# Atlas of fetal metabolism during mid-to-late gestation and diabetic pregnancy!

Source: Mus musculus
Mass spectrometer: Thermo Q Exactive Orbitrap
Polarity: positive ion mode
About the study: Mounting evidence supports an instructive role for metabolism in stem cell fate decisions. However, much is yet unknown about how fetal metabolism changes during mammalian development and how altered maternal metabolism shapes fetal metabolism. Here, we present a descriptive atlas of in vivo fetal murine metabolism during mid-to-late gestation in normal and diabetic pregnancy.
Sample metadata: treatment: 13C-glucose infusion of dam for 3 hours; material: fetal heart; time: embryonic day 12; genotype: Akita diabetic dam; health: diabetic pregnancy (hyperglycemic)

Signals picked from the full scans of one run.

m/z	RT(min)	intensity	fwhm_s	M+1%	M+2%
257.079	7.13	8.3e4	16	-	-
110.007	7.13	7.6e4	28	-	-
252.033	7.13	6.6e4	16	-	-
185.058	7.13	5.2e4	19	-	-
71.072	7.13	3.6e4	22	-	-
98.982	7.13	2.7e4	15	-	-
258.131	7.19	2.3e5	19	-	-
262.102	7.19	2.3e5	16	-	-
104.107	7.19	2.3e5	15	-	-
715.126	7.19	2.0e5	19	-	-
257.995	7.19	1.7e5	15	-	-
125.985	7.19	1.7e5	28	-	-
258.083	7.19	1.5e5	22	-	-
98.983	7.19	1.4e5	22	-	-
126.041	7.19	1.4e5	16	-	-
446.157	7.19	1.3e5	19	-	-
127.019	7.19	1.3e5	25	-	-
90.046	7.19	1.2e5	15	-	-
469.196	7.19	1.1e5	22	-	-
126.002	7.19	1.0e5	22	-	-
515.211	7.19	9.3e4	16	-	-
71.073	7.19	9.1e4	15	-	-
340.083	7.19	6.3e4	15	-	-
90.078	7.19	6.0e4	19	-	-
965.154	7.19	5.1e4	15	-	-
124.097	7.19	4.8e4	15	-	-
251.077	7.19	3.2e4	12	-	-
132.100	7.24	1.9e5	22	-	-
468.107	7.24	8.8e4	22	-	-
90.033	7.24	8.3e4	25	-	-
131.081	7.24	7.8e4	15	-	-
90.044	7.24	3.7e4	19	-	-
258.000	7.29	2.1e5	22	-	-
258.143	7.29	9.7e4	25	-	-
249.155	7.29	4.5e4	15	-	-
147.066	7.34	1.6e5	19	-	-
72.056	7.34	1.4e5	22	-	-
151.089	7.34	1.3e5	16	-	-
87.079	7.34	1.0e5	22	-	-
90.046	7.34	8.9e4	22	-	-
237.037	7.34	6.5e4	16	-	-
73.790	7.34	5.3e4	12	-	-
328.186	7.34	4.2e4	34	-	-
278.099	7.34	3.1e4	25	-	-
147.123	7.39	2.3e5	19	-	-
101.071	7.39	2.1e5	28	-	-
147.053	7.39	1.8e5	19	-	-
485.069	7.39	1.4e5	19	-	-
610.083	7.39	1.3e5	12	-	-
90.065	7.39	1.1e5	22	-	-
147.089	7.39	9.1e4	31	-	-
522.118	7.39	8.4e4	19	-	-
360.055	7.39	7.2e4	12	-	-
102.128	7.39	6.4e4	19	-	-
87.056	7.39	5.9e4	31	-	-
405.208	7.39	4.9e4	22	-	-
278.145	7.39	4.3e4	16	-	-
147.067	7.44	2.1e5	9	-	-
129.066	7.44	2.0e5	22	-	-
789.128	7.44	1.9e5	22	-	-
147.084	7.44	1.7e5	25	-	-
123.055	7.44	1.6e5	34	-	-
559.156	7.44	1.5e5	28	-	-
132.196	7.44	1.4e5	25	-	-
147.050	7.44	1.2e5	25	-	-
136.061	7.44	1.0e5	28	-	-
914.140	7.44	9.3e4	19	-	-
258.075	7.44	9.0e4	37	-	-
598.097	7.44	7.6e4	22	-	-
272.090	7.44	6.9e4	25	-	-
152.093	7.44	6.1e4	16	-	-
171.076	7.50	1.7e5	25	-	-
272.078	7.50	1.1e5	31	-	-
73.790	7.50	1.0e5	16	-	-
92.017	7.50	9.1e4	25	-	-
118.122	7.50	8.4e4	19	-	-
186.105	7.50	7.1e4	22	-	-
189.123	7.50	5.6e4	22	-	-
351.079	7.50	5.2e4	16	-	-
382.037	7.50	4.4e4	16	-	-
469.073	7.50	4.0e4	12	-	-
131.047	7.50	3.8e4	22	-	-
256.263	7.50	3.3e4	16	-	-
172.152	7.50	2.7e4	22	-	-
147.085	7.55	1.1e5	22	-	-
367.149	7.55	6.0e4	19	-	-
116.034	7.55	5.6e4	19	-	-
245.112	7.55	4.3e4	16	-	-
237.195	7.55	3.4e4	25	-	-
169.058	7.60	2.3e5	19	-	-
149.023	7.60	1.7e5	40	-	-
155.042	7.60	1.5e5	15	-	-
321.114	7.60	1.4e5	25	-	-
433.104	7.60	6.7e4	15	-	-
434.142	7.60	6.1e4	12	-	-
323.144	7.60	6.0e4	22	-	-
268.102	7.60	6.0e4	37	-	-
147.217	7.60	5.0e4	13	-	-
167.033	7.60	5.0e4	15	-	-
269.114	7.60	4.8e4	19	-	-
